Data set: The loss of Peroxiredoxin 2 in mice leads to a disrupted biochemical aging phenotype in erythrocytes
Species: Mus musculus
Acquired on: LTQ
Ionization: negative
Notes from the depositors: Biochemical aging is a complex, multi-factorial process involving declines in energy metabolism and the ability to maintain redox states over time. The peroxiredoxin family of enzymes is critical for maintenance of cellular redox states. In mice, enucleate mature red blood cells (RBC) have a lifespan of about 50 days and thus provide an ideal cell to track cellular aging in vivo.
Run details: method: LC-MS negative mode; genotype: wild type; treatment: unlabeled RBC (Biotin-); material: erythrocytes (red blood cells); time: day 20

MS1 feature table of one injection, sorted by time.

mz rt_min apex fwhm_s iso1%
424.7 4.59 9.8e2 4 -
552.4 4.59 9.5e2 5 -
416.7 4.60 2.0e3 4 -
447.2 4.60 1.2e3 6 -
412.8 4.60 1.1e3 7 -
446.3 4.60 1.1e3 3 -
476.2 4.60 1.1e3 6 -
417.2 4.61 2.2e3 2 -
252.2 4.61 1.6e3 4 -
673.2 4.61 1.5e3 6 -
258.5 4.61 1.4e3 2 -
584.0 4.61 1.1e3 2 -
577.3 4.61 1.0e3 4 -
432.2 4.61 1.0e3 4 -
451.5 4.61 9.6e2 5 -
670.2 4.61 9.4e2 3 -
458.6 4.62 1.8e3 3 -
251.9 4.62 1.7e3 3 -
343.2 4.62 1.6e3 3 -
344.1 4.62 1.2e3 9 -
287.0 4.62 1.2e3 4 -
336.7 4.62 1.2e3 7 -
280.2 4.62 1.1e3 4 -
357.9 4.62 1.1e3 3 -
428.7 4.62 1.0e3 3 -
406.0 4.62 1.0e3 4 -
445.0 4.62 9.6e2 3 -
262.2 4.62 2.9e3 2 -
331.5 4.62 1.6e3 4 -
436.2 4.62 1.5e3 4 -
263.2 4.62 1.3e3 4 -
616.6 4.62 9.6e2 3 -
307.1 4.62 9.6e2 3 -
404.9 4.62 9.1e2 6 -
406.6 4.63 1.6e3 9 -
363.2 4.63 1.4e3 7 -
481.0 4.63 1.3e3 5 -
353.1 4.63 1.2e3 5 -
410.5 4.63 9.8e2 6 -
573.5 4.63 9.8e2 2 -
477.7 4.63 9.4e2 4 -
286.6 4.64 2.7e3 9 -
502.9 4.64 1.6e3 6 -
250.3 4.65 3.8e3 3 -
327.3 4.65 2.7e3 8 -
246.2 4.65 1.7e3 6 -
315.6 4.65 1.3e3 4 -
420.6 4.65 1.2e3 2 -
628.7 4.65 1.2e3 6 -
614.0 4.65 1.0e3 7 -
705.8 4.65 1.0e3 2 -
461.6 4.65 1.8e3 2 -
429.3 4.65 1.6e3 5 -
339.0 4.65 1.6e3 3 -
482.5 4.65 1.5e3 4 -
586.6 4.65 1.4e3 2 -
566.5 4.65 1.3e3 4 -
535.7 4.65 1.2e3 2 -
373.4 4.65 1.2e3 7 -
321.3 4.65 1.2e3 3 -
385.1 4.65 1.1e3 7 -
354.2 4.65 1.1e3 3 -
412.2 4.65 1.0e3 5 -
376.9 4.66 6.2e3 2 32
265.3 4.66 2.9e3 6 -
398.8 4.66 2.4e3 8 -
324.8 4.66 2.3e3 2 -
386.6 4.66 2.1e3 3 -
275.0 4.66 2.0e3 12 -
552.5 4.66 1.8e3 2 -
588.2 4.66 1.6e3 4 -
351.1 4.66 1.2e3 5 -
472.5 4.66 1.2e3 6 -
521.5 4.66 1.2e3 5 -
510.8 4.66 1.1e3 4 -
625.4 4.66 9.5e2 2 -
610.4 4.66 9.2e2 2 -
460.7 4.67 2.1e3 6 -
672.1 4.67 1.8e3 3 -
479.9 4.67 1.6e3 3 -
474.7 4.67 1.4e3 9 -
399.3 4.67 1.4e3 4 -
617.1 4.67 1.3e3 2 -
356.0 4.67 1.3e3 3 -
674.4 4.67 1.2e3 3 -
492.7 4.67 1.2e3 9 -
449.7 4.67 1.1e3 5 -
480.6 4.67 1.0e3 3 -
522.5 4.67 1.0e3 9 -
375.5 4.67 9.6e2 3 -
693.9 4.67 9.4e2 4 64
266.4 4.68 6.1e3 3 -
264.4 4.68 2.1e3 3 -
542.9 4.68 2.0e3 3 -
476.6 4.68 1.8e3 21 -
395.8 4.68 1.6e3 3 -
518.5 4.68 1.2e3 10 -
608.3 4.68 1.2e3 3 48
585.7 4.68 1.1e3 2 -
575.1 4.68 1.1e3 4 -
409.9 4.68 9.6e2 3 -
422.2 4.68 9.4e2 4 -
462.5 4.68 1.7e3 8 -
303.7 4.68 1.5e3 4 -
430.8 4.68 1.4e3 4 -
463.4 4.68 1.3e3 5 -
287.1 4.68 1.3e3 2 -
411.1 4.68 1.1e3 14 -
606.4 4.68 1.1e3 4 -
381.2 4.68 1.0e3 3 -
670.8 4.68 9.2e2 3 -
288.9 4.69 4.5e3 2 24
355.2 4.69 1.9e3 2 -
288.4 4.69 1.6e3 4 -
460.9 4.69 1.4e3 4 -
716.8 4.69 1.3e3 3 -
454.6 4.69 1.2e3 3 -
496.7 4.69 1.1e3 5 -
419.6 4.69 1.1e3 9 -
302.4 4.69 1.1e3 3 -
475.9 4.69 1.0e3 4 -
597.2 4.69 9.1e2 3 -
456.6 4.70 1.9e3 5 -
325.2 4.70 1.4e3 13 -
370.1 4.70 1.4e3 5 -
544.2 4.70 1.3e3 3 -
339.5 4.70 1.3e3 3 -
323.1 4.70 1.3e3 3 -
392.0 4.70 1.3e3 6 -
547.1 4.70 1.1e3 2 -
324.5 4.70 1.4e3 2 -
431.8 4.70 1.4e3 4 -
508.1 4.70 1.2e3 12 -
342.3 4.70 1.0e3 9 -
510.3 4.70 9.7e2 3 -
524.2 4.71 8.6e3 2 42
436.6 4.71 3.5e3 3 -
309.1 4.71 2.4e3 7 -
231.1 4.71 2.1e3 22 -
268.5 4.71 1.6e3 5 -
252.3 4.71 1.5e3 3 -
398.3 4.71 1.3e3 4 -
271.2 4.72 3.2e3 5 -
436.8 4.72 3.1e3 6 -
523.4 4.72 2.0e3 7 -
192.2 4.72 1.9e3 3 -
504.3 4.72 1.5e3 3 45
338.5 4.72 1.5e3 5 -
435.6 4.72 1.3e3 10 -
517.9 4.72 1.1e3 3 -
360.9 4.72 1.1e3 13 -
636.9 4.72 1.0e3 4 -
601.7 4.73 1.4e3 3 -
474.0 4.73 1.1e3 5 -
274.9 4.73 2.1e3 6 -
250.2 4.73 2.0e3 8 -
575.8 4.73 1.0e3 7 -
520.5 4.73 9.8e2 4 -
341.4 4.73 9.7e2 2 -
499.7 4.73 9.3e2 4 -
415.4 4.74 1.5e3 7 -
493.5 4.74 1.4e3 2 -
540.4 4.74 1.3e3 3 51
482.5 4.74 1.3e3 3 -
502.8 4.74 1.2e3 5 -
371.6 4.74 1.1e3 6 -
608.4 4.74 9.5e2 2 -
542.3 4.75 1.6e3 5 -
449.4 4.75 1.2e3 5 -
357.5 4.75 1.2e3 5 -
451.6 4.75 1.1e3 5 -
495.0 4.75 1.0e3 3 -
607.5 4.75 9.8e2 6 -
414.6 4.76 1.7e3 8 -
350.8 4.76 1.5e3 5 -
454.1 4.76 1.4e3 4 -
470.2 4.76 1.3e3 5 -
428.8 4.76 1.3e3 6 -
447.7 4.76 1.2e3 5 -
791.1 4.76 1.1e3 3 -
427.7 4.76 1.0e3 9 -
515.0 4.76 1.0e3 3 -
535.4 4.76 1.0e3 5 -
471.7 4.76 9.7e2 2 -
534.4 4.76 9.4e2 8 -
592.1 4.77 2.4e3 5 -
484.6 4.77 1.9e3 8 -
308.4 4.77 1.8e3 2 -
593.3 4.77 1.8e3 4 -
286.4 4.77 1.3e3 4 -
400.2 4.77 1.1e3 5 -
466.5 4.77 1.1e3 3 -
532.0 4.77 9.2e2 4 -
266.4 4.77 5.1e3 2 -
439.8 4.77 1.8e3 4 -
405.7 4.77 1.7e3 3 -
344.7 4.77 1.6e3 5 -
374.5 4.77 1.5e3 4 -
363.5 4.77 1.3e3 5 -
512.6 4.77 1.3e3 7 -
590.5 4.77 1.0e3 5 -
353.6 4.77 1.0e3 8 -
453.3 4.77 9.7e2 13 -
493.2 4.77 9.3e2 7 -
264.4 4.78 2.3e3 4 -
252.3 4.78 1.9e3 4 -
310.3 4.78 1.9e3 3 -
586.1 4.78 1.8e3 6 -
508.3 4.78 1.8e3 4 -
416.5 4.78 1.6e3 10 -
398.6 4.78 1.1e3 4 -
369.3 4.78 1.0e3 5 -
464.7 4.78 9.8e2 5 -
430.0 4.78 9.7e2 4 -
392.6 4.79 2.4e3 7 -
252.0 4.79 2.3e3 2 -
460.6 4.79 2.0e3 6 -
384.8 4.79 1.5e3 2 -
447.1 4.79 1.4e3 5 -
410.5 4.79 1.0e3 6 -
368.4 4.79 9.4e2 2 -
716.5 4.79 9.3e2 4 -
498.0 4.79 9.3e2 2 -
345.3 4.80 2.1e3 18 -
355.4 4.80 1.4e3 5 -
476.2 4.80 1.3e3 6 -
524.2 4.80 3.5e3 3 -
286.8 4.80 3.2e3 9 27
309.2 4.80 1.9e3 8 -
268.1 4.80 1.1e3 4 -
527.7 4.80 9.2e2 5 -
439.0 4.81 1.3e3 6 -
388.6 4.81 1.1e3 6 -
506.2 4.81 1.0e3 5 -
321.6 4.81 1.0e3 3 -
442.8 4.82 2.3e3 3 -
396.4 4.82 2.0e3 9 -
409.7 4.82 1.8e3 9 -
443.8 4.82 1.6e3 5 -
156.2 4.82 1.5e3 6 -
500.8 4.82 1.4e3 7 -
394.6 4.82 1.4e3 5 -
558.0 4.82 1.3e3 5 -
507.0 4.82 9.5e2 6 -
379.9 4.83 6.2e3 2 30
441.5 4.83 2.7e3 4 -
415.7 4.83 1.5e3 4 -
487.7 4.83 1.3e3 3 -
393.5 4.83 1.2e3 4 -
475.9 4.83 1.1e3 5 -
458.1 4.83 1.0e3 6 -
486.6 4.83 9.8e2 6 -
302.1 4.83 9.4e2 8 -
390.5 4.83 9.4e2 5 -
386.6 4.83 1.7e3 4 -
303.2 4.83 1.6e3 10 -
463.9 4.83 1.2e3 6 -
413.6 4.83 1.1e3 6 -
566.6 4.83 9.7e2 6 -
385.0 4.84 1.4e3 4 -
445.0 4.84 1.4e3 6 -
398.4 4.84 1.3e3 4 -
555.7 4.84 1.2e3 5 53
234.2 4.85 1.6e3 2 -
564.3 4.85 1.2e3 6 -
353.2 4.85 1.1e3 5 -
540.4 4.85 1.1e3 5 -
472.6 4.85 9.6e2 2 -
497.7 4.85 9.4e2 3 -
266.4 4.86 5.4e3 2 -
429.4 4.86 1.7e3 16 -
405.7 4.86 1.5e3 2 -
462.3 4.86 1.5e3 3 -
471.7 4.86 1.1e3 5 -
623.9 4.86 1.0e3 5 -
795.3 4.86 9.8e2 2 -
286.2 4.86 9.4e2 3 -
238.2 4.86 4.4e3 2 -
478.6 4.86 1.5e3 14 -
433.7 4.86 1.5e3 11 -
482.6 4.86 1.5e3 4 -
468.9 4.86 1.5e3 5 -
429.1 4.86 1.4e3 4 -
406.7 4.86 1.2e3 5 -
412.4 4.86 1.1e3 3 -
473.3 4.86 1.0e3 10 -
240.1 4.86 1.0e3 4 -
596.1 4.86 9.8e2 5 -
345.5 4.87 1.1e4 2 20
344.5 4.87 1.0e4 3 -
343.5 4.87 6.9e3 2 -
342.5 4.87 4.9e3 2 -
340.5 4.87 3.3e3 2 -
335.6 4.87 2.1e3 3 -
572.2 4.87 1.9e3 3 -
443.1 4.87 1.7e3 2 -
310.1 4.87 1.7e3 3 -
338.4 4.87 1.7e3 3 -
508.5 4.87 1.4e3 8 -
471.0 4.87 1.3e3 5 -
495.5 4.87 1.2e3 4 52
349.2 4.87 1.1e3 2 -
403.4 4.87 1.0e3 8 -
491.7 4.87 1.0e3 2 -
583.2 4.87 9.6e2 4 -
543.6 4.87 9.1e2 4 -
170.3 4.88 2.8e3 6 -
341.5 4.88 2.8e3 2 -
298.2 4.88 1.8e3 3 -
339.3 4.88 1.7e3 10 -
367.6 4.88 1.7e3 14 -
542.7 4.88 1.5e3 3 -
460.3 4.88 1.4e3 3 -
463.3 4.88 1.3e3 6 -
485.7 4.88 1.3e3 4 -
366.6 4.88 1.2e3 9 -
573.3 4.88 1.2e3 7 -
665.9 4.88 1.2e3 3 -
612.4 4.88 1.1e3 4 -
415.0 4.88 1.0e3 4 -
440.5 4.89 6.6e3 17 -
111.2 4.89 3.8e3 6 -
328.5 4.89 2.6e3 4 -
373.3 4.89 2.0e3 2 -
417.1 4.89 1.9e3 4 -
412.9 4.89 1.6e3 6 -
336.3 4.89 1.3e3 5 -
516.3 4.89 2.1e3 3 -
350.7 4.89 1.9e3 5 -
268.4 4.89 1.7e3 5 -
586.5 4.89 1.5e3 4 -
542.3 4.89 1.3e3 3 -
580.8 4.89 1.3e3 6 -
547.1 4.89 1.3e3 4 -
368.8 4.89 1.2e3 6 -
445.9 4.89 1.1e3 7 -
465.8 4.89 1.0e3 3 -
560.4 4.89 9.2e2 5 -
256.3 4.90 4.5e3 56 -
431.5 4.90 1.1e3 7 -
424.5 4.91 1.6e3 3 -
356.0 4.91 1.5e3 3 -
447.4 4.91 1.3e3 3 -
468.5 4.91 1.2e3 4 -
554.5 4.91 1.2e3 3 -
511.1 4.91 1.1e3 3 -
326.4 4.92 2.9e3 8 -
395.3 4.92 1.8e3 8 -
442.8 4.92 1.6e3 4 -
557.4 4.92 1.3e3 2 -
473.9 4.92 1.2e3 4 -
458.6 4.92 1.2e3 6 -
260.1 4.92 9.2e2 7 -
117.1 4.92 9.6e3 4 -
418.3 4.92 5.3e3 6 -
524.6 4.92 4.6e3 3 -
396.4 4.92 4.6e3 2 -
407.5 4.92 3.7e3 2 -
176.2 4.92 3.2e3 2 -
287.5 4.92 3.1e3 4 -
502.4 4.92 3.1e3 9 31
348.2 4.92 2.9e3 7 -
355.4 4.92 2.9e3 4 -
341.3 4.92 2.5e3 4 -
496.1 4.92 2.5e3 3 -
441.0 4.92 2.5e3 3 -
858.8 4.92 2.2e3 2 -
434.5 4.92 2.1e3 7 -
352.2 4.92 1.9e3 4 -
345.8 4.92 1.9e3 2 -
348.9 4.92 1.8e3 2 -
353.1 4.92 1.6e3 3 -
666.2 4.92 1.5e3 2 -
618.1 4.92 1.4e3 2 -
643.6 4.92 1.4e3 5 -
499.3 4.92 1.2e3 5 -
250.2 4.93 1.2e4 2 -
210.1 4.93 4.5e3 2 -
417.4 4.93 3.6e3 3 -
374.8 4.93 3.2e3 2 -
687.0 4.93 3.2e3 2 -
309.5 4.93 3.0e3 2 -
351.4 4.93 3.0e3 2 -
725.5 4.93 2.5e3 3 21
552.5 4.93 2.3e3 2 -
436.0 4.93 2.3e3 4 -
748.4 4.93 2.2e3 2 -
478.2 4.93 2.1e3 4 -
501.1 4.93 2.0e3 7 -
482.1 4.93 1.9e3 4 -
509.5 4.93 1.9e3 2 -
300.5 4.93 1.6e3 5 -
216.2 4.93 1.6e3 5 -
831.6 4.93 1.5e3 2 -
628.0 4.93 1.3e3 3 -
876.7 4.93 1.3e3 4 -
544.4 4.93 1.2e3 6 -
454.2 4.93 1.2e3 5 -
731.2 4.93 1.2e3 3 -
685.4 4.93 9.3e2 5 -
